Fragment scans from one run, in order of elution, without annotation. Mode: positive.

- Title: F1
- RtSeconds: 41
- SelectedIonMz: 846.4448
Peak m/z | Abund
---: | ---:
119.086 | 10
135.080 | 3
281.138 | 5
397.202 | 1
415.212 | 100
432.236 | 50
846.443 | 35

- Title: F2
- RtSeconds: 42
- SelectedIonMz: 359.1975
Peak m/z | Abund
---: | ---:
83.087 | 1
85.035 | 2
88.116 | 1
89.119 | 1
116.055 | 1
149.100 | 1
149.136 | 1
153.067 | 1
166.079 | 2
176.115 | 1
182.087 | 1
191.111 | 1
201.094 | 1
216.957 | 1
239.075 | 1
240.982 | 2
240.995 | 2
256.971 | 1
283.163 | 3
298.934 | 1
298.941 | 2
298.957 | 6
298.973 | 1
299.098 | 1
299.153 | 1
299.173 | 3
306.254 | 4
314.150 | 1
321.177 | 2
341.084 | 5
341.184 | 4
341.217 | 16
342.096 | 32
359.201 | 100

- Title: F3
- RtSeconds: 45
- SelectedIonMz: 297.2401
Peak m/z | Abund
---: | ---:
71.088 | 6
72.091 | 4
81.073 | 5
88.022 | 8
93.070 | 4
95.090 | 6
101.110 | 4
107.088 | 5
109.104 | 7
116.052 | 45
121.103 | 7
126.066 | 4
131.083 | 4
135.116 | 7
143.117 | 4
147.122 | 9
148.025 | 30
153.126 | 4
154.065 | 4
154.101 | 4
173.130 | 5
174.947 | 4
181.146 | 4
183.135 | 22
196.145 | 9
201.163 | 4
210.163 | 6
233.231 | 5
237.009 | 7
237.080 | 6
243.208 | 5
251.236 | 13
255.147 | 4
261.226 | 6
279.233 | 100
280.237 | 10

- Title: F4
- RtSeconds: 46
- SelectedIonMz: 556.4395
Peak m/z | Abund
---: | ---:
83.089 | 1
89.062 | 3
100.114 | 3
133.085 | 6
177.110 | 4
221.137 | 3
283.181 | 2
327.202 | 1
353.215 | 3
371.228 | 24
457.222 | 3
496.138 | 1
521.279 | 2
521.322 | 1
538.364 | 2
539.197 | 1
539.421 | 6
550.612 | 1
556.440 | 100

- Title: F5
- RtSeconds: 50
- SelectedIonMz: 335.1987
Peak m/z | Abund
---: | ---:
59.062 | 33
147.042 | 1
149.021 | 25
208.032 | 5
214.949 | 5
226.069 | 6
243.255 | 6
256.959 | 4
256.969 | 11
293.168 | 8
317.245 | 18
335.196 | 100

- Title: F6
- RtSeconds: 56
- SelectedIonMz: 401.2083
Peak m/z | Abund
---: | ---:
57.069 | 1
59.063 | 63
88.113 | 10
89.117 | 3
214.959 | 1
296.954 | 3
296.971 | 1
340.943 | 1
341.096 | 12
341.145 | 2
341.203 | 2
383.973 | 1
401.208 | 100

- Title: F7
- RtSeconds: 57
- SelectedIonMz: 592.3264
Peak m/z | Abund
---: | ---:
88.114 | 15
133.088 | 2
178.127 | 1
230.246 | 3
365.130 | 4
495.372 | 5
495.395 | 5
512.402 | 15
512.445 | 2
519.331 | 2
592.322 | 100

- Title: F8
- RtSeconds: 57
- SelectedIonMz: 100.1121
Peak m/z | Abund
---: | ---:
53.040 | 2
53.051 | 2
55.057 | 100
67.057 | 1
83.087 | 75
100.114 | 87

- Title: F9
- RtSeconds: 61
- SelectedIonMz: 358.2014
Peak m/z | Abund
---: | ---:
88.114 | 6
91.057 | 2
113.062 | 2
149.022 | 8
152.063 | 6
153.068 | 3
165.068 | 1
166.075 | 2
205.088 | 2
215.020 | 4
228.097 | 3
229.040 | 6
240.988 | 3
243.106 | 2
247.052 | 7
256.969 | 1
265.062 | 5
273.152 | 1
280.263 | 1
298.177 | 3
313.148 | 13
339.969 | 2
341.095 | 100
341.148 | 2
358.196 | 13

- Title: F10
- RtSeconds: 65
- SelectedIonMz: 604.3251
Peak m/z | Abund
---: | ---:
83.088 | 2
100.113 | 8
105.074 | 1
119.052 | 2
184.073 | 1
185.071 | 1
225.137 | 1
359.184 | 3
360.205 | 1
383.144 | 1
385.175 | 3
421.918 | 1
439.924 | 1
441.182 | 1
441.329 | 1
447.252 | 1
448.982 | 1
459.097 | 1
482.139 | 2
483.938 | 2
501.179 | 2
505.214 | 3
505.244 | 2
534.977 | 2
544.219 | 1
544.257 | 1
546.355 | 3
584.287 | 2
587.413 | 2
604.331 | 100

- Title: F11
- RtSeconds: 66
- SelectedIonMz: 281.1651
Peak m/z | Abund
---: | ---:
57.071 | 6
58.076 | 3
84.081 | 2
98.975 | 9
99.978 | 2
100.974 | 7
121.028 | 5
122.032 | 5
123.030 | 4
137.079 | 3
149.022 | 63
150.026 | 80
151.028 | 100
158.993 | 3
159.033 | 8
159.995 | 5
160.990 | 2
160.997 | 3
161.031 | 6
161.039 | 4
161.077 | 3
179.092 | 3
198.121 | 2
205.087 | 3
206.089 | 6
207.091 | 15
221.013 | 3
221.090 | 5
221.147 | 5
225.098 | 3
225.114 | 2
239.150 | 3
239.192 | 5
245.232 | 5
263.240 | 3
281.164 | 42

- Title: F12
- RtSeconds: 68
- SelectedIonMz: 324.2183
Peak m/z | Abund
---: | ---:
57.072 | 3
84.086 | 1
88.117 | 2
149.023 | 50
181.063 | 4
205.080 | 15
223.091 | 1
223.106 | 2
223.124 | 3
241.128 | 4
264.166 | 6
279.163 | 40
282.165 | 10
289.168 | 1
289.215 | 2
307.188 | 4
324.221 | 100

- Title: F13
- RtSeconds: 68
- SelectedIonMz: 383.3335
Peak m/z | Abund
---: | ---:
59.064 | 2
81.071 | 2
88.119 | 1
103.134 | 2
130.932 | 1
159.027 | 1
171.118 | 2
225.115 | 1
237.192 | 1
247.239 | 2
257.010 | 2
271.158 | 1
278.950 | 2
301.141 | 81
322.981 | 6
339.002 | 1
353.131 | 3
366.300 | 3
368.196 | 1
383.331 | 100

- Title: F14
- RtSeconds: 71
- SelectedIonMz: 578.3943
Peak m/z | Abund
---: | ---:
104.107 | 1
184.074 | 20
502.329 | 5
520.340 | 100
566.324 | 1
578.394 | 14

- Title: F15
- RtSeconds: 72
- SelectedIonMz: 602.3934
Peak m/z | Abund
---: | ---:
104.108 | 2
184.073 | 15
526.329 | 6
544.341 | 100
602.393 | 14

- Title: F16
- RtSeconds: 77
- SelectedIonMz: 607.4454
Peak m/z | Abund
---: | ---:
104.107 | 3
184.073 | 10
502.328 | 5
520.340 | 100
548.226 | 5
607.445 | 5

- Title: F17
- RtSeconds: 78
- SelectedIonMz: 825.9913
Peak m/z | Abund
---: | ---:
104.110 | 2
309.278 | 3
483.251 | 12
507.249 | 25
520.340 | 1
531.253 | 3
534.353 | 2
542.320 | 61
544.334 | 1
558.294 | 1
566.320 | 100
590.318 | 9
820.174 | 2
825.985 | 54

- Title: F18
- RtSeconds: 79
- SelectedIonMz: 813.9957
Peak m/z | Abund
---: | ---:
104.107 | 3
146.980 | 1
337.278 | 3
459.251 | 1
483.249 | 28
507.249 | 17
518.317 | 2
520.345 | 3
526.341 | 2
542.323 | 100
543.324 | 2
544.341 | 3
558.298 | 1
558.328 | 1
566.323 | 59
567.323 | 1
813.987 | 48

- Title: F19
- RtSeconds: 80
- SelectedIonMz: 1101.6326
Peak m/z | Abund
---: | ---:
499.224 | 1
523.222 | 2
542.324 | 1
558.296 | 13
582.294 | 15
1101.632 | 100

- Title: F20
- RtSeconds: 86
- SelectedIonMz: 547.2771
Peak m/z | Abund
---: | ---:
59.062 | 8
104.107 | 11
105.111 | 3
184.073 | 100
185.077 | 21
383.143 | 4
404.232 | 4
529.349 | 33
530.377 | 18
545.606 | 3
547.282 | 55

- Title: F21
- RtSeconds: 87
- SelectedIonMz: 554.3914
Peak m/z | Abund
---: | ---:
104.108 | 1
184.073 | 29
478.331 | 5
496.341 | 100
554.393 | 17

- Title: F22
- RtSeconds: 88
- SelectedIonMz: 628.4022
Peak m/z | Abund
---: | ---:
104.107 | 2
184.074 | 9
496.334 | 2
496.347 | 1
497.354 | 2
518.326 | 2
552.337 | 3
568.339 | 4
570.355 | 100
575.456 | 1
592.251 | 4
593.481 | 2
619.862 | 1
628.409 | 17

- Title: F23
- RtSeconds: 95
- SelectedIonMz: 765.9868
Peak m/z | Abund
---: | ---:
104.108 | 2
459.250 | 26
518.325 | 100
519.346 | 1
534.295 | 2
534.318 | 1
765.990 | 23

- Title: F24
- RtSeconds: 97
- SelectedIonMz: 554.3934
Peak m/z | Abund
---: | ---:
104.107 | 3
184.073 | 13
478.330 | 7
496.341 | 100
554.394 | 13

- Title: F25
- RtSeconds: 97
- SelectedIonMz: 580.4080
Peak m/z | Abund
---: | ---:
104.107 | 2
184.073 | 26
504.345 | 6
522.356 | 100
580.407 | 13

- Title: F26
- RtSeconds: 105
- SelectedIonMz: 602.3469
Peak m/z | Abund
---: | ---:
100.113 | 7
104.108 | 3
105.071 | 1
119.086 | 1
146.982 | 2
184.071 | 2
249.112 | 1
383.145 | 1
383.178 | 2
416.254 | 1
417.253 | 2
419.276 | 3
485.264 | 27
503.243 | 14
542.311 | 1
543.261 | 4
543.288 | 2
544.338 | 76
602.346 | 100

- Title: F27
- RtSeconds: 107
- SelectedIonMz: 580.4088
Peak m/z | Abund
---: | ---:
104.108 | 2
184.074 | 12
504.345 | 6
522.356 | 100
580.407 | 18

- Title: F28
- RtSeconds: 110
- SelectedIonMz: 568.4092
Peak m/z | Abund
---: | ---:
104.108 | 2
184.073 | 18
492.348 | 5
509.265 | 1
510.357 | 100
568.410 | 13

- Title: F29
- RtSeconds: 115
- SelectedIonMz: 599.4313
Peak m/z | Abund
---: | ---:
104.106 | 12
124.999 | 2
184.073 | 16
185.071 | 3
185.084 | 2
186.085 | 5
319.195 | 54
435.248 | 3
436.245 | 11
459.256 | 1
473.263 | 5
480.163 | 3
492.337 | 4
493.348 | 9
494.349 | 2
510.349 | 35
511.336 | 4
511.351 | 21
511.372 | 6
512.361 | 67
512.405 | 4
532.325 | 8
539.220 | 2
539.248 | 11
539.310 | 9
539.348 | 6
541.332 | 3
541.372 | 5
567.287 | 2
581.382 | 2
582.396 | 5
599.439 | 100

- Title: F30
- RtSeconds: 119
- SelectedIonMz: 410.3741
Peak m/z | Abund
---: | ---:
57.073 | 4
59.063 | 62
71.088 | 9
88.116 | 6
149.021 | 7
149.065 | 4
151.069 | 4
152.075 | 5
159.114 | 5
164.080 | 4
165.095 | 14
166.097 | 8
177.086 | 9
191.101 | 5
194.130 | 5
216.147 | 5
220.146 | 5
224.133 | 4
247.164 | 5
248.166 | 5
252.169 | 5
258.184 | 5
262.185 | 4
262.987 | 5
290.216 | 4
293.223 | 4
318.252 | 6
322.251 | 10
336.260 | 7
356.300 | 7
374.311 | 7
375.265 | 6
392.322 | 10
392.344 | 7
393.328 | 7
410.374 | 100

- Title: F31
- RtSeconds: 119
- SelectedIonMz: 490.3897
Peak m/z | Abund
---: | ---:
83.093 | 3
100.112 | 39
324.162 | 3
370.211 | 2
429.235 | 2
447.248 | 17
455.329 | 22
455.360 | 6
490.385 | 100

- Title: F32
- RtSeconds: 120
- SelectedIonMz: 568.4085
Peak m/z | Abund
---: | ---:
104.108 | 2
184.073 | 15
492.346 | 7
510.357 | 100
568.407 | 15

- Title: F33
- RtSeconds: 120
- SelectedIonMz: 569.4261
Peak m/z | Abund
---: | ---:
104.107 | 2
184.073 | 13
185.076 | 3
493.348 | 6
510.357 | 10
511.360 | 100

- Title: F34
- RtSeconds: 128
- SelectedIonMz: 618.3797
Peak m/z | Abund
---: | ---:
88.113 | 17
454.225 | 1
477.349 | 1
531.269 | 1
533.346 | 2
536.204 | 1
547.352 | 1
557.425 | 1
557.447 | 1
558.246 | 1
558.436 | 6
559.164 | 4
576.453 | 1
601.412 | 1
601.459 | 1
618.377 | 100

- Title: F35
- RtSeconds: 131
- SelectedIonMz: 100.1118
Peak m/z | Abund
---: | ---:
53.043 | 5
55.057 | 100
55.084 | 2
58.069 | 3
67.053 | 1
82.064 | 1
83.087 | 75
100.114 | 80

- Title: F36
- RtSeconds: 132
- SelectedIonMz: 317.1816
Peak m/z | Abund
---: | ---:
59.060 | 1
79.058 | 1
88.112 | 3
98.974 | 6
136.928 | 9
167.001 | 2
196.918 | 21
196.953 | 6
196.985 | 8
197.046 | 1
256.963 | 38
257.048 | 1
257.121 | 2
282.252 | 5
299.175 | 3
317.185 | 100

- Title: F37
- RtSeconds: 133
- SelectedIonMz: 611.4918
Peak m/z | Abund
---: | ---:
184.073 | 22
295.194 | 57
313.206 | 2
355.239 | 1
506.358 | 6
524.372 | 100
551.355 | 2
551.435 | 57
594.495 | 3

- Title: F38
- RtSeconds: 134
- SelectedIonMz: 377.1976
Peak m/z | Abund
---: | ---:
98.976 | 5
196.919 | 3
256.964 | 100
274.985 | 2
316.978 | 2
317.020 | 12
317.037 | 2
317.169 | 2
317.186 | 8
319.181 | 2
319.206 | 2
377.198 | 71

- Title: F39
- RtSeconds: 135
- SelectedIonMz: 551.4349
Peak m/z | Abund
---: | ---:
104.109 | 9
125.007 | 12
184.072 | 100
185.077 | 26
185.086 | 4
295.192 | 75
341.312 | 5
431.130 | 6
463.197 | 6
487.278 | 12
506.357 | 28
507.365 | 12
521.267 | 32
522.264 | 9
533.464 | 3
551.432 | 74

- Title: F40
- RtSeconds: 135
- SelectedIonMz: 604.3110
Peak m/z | Abund
---: | ---:
86.100 | 2
104.106 | 3
184.078 | 1
214.254 | 5
383.242 | 2
487.283 | 33
544.292 | 6
546.349 | 76
604.312 | 100

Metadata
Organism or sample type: Rattus norvegicus
Study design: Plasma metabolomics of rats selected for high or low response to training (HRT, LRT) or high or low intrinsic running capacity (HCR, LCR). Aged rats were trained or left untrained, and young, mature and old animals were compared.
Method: RP LC-QTOF
Material: plasma
Dataset: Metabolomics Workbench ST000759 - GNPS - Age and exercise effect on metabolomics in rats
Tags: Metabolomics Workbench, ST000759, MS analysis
